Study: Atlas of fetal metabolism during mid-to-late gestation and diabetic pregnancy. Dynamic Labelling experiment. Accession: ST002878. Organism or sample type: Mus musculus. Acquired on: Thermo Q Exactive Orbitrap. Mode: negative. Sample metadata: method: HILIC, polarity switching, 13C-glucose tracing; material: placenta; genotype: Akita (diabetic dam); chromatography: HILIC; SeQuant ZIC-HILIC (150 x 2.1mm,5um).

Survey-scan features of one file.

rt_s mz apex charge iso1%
291 315.983 2.9e5 1 8
291 260.905 2.1e5 - -
294 151.025 3.4e6 1 5
294 94.979 2.5e6 - -
294 205.082 2.1e5 - -
297 179.055 5.1e5 1 7
300 105.018 4.6e5 - -
303 154.914 1.1e6 - -
303 300.038 6.9e5 1 8
310 146.081 3.4e5 - -
310 88.039 2.1e5 - -
313 94.979 2.2e6 - -
313 181.027 3.6e5 1 5
313 168.076 2.7e5 - -
316 116.070 9.9e6 1 5
320 243.061 1.0e6 1 10
323 166.053 2.8e6 - -
323 138.940 9.0e5 - -
323 285.853 3.2e5 - -
326 236.860 8.7e6 1 2
326 220.886 2.8e6 - -
326 94.979 2.4e6 - -
326 292.827 1.5e6 1 2
326 173.008 1.5e6 1 6
326 276.853 8.1e5 1 3
326 374.772 8.0e5 1 3
326 301.827 5.8e5 1 3
326 358.798 5.2e5 - -
326 80.915 4.9e5 - -
326 336.816 4.8e5 - -
326 78.917 3.8e5 - -
326 222.884 3.8e5 - -
326 430.738 3.3e5 - -
326 414.764 2.6e5 - -
326 357.793 2.2e5 - -
326 156.951 2.0e5 - -
330 154.914 1.8e6 1 1
330 128.070 3.0e5 - -
333 218.021 2.3e6 1 9
333 139.983 4.3e5 - -
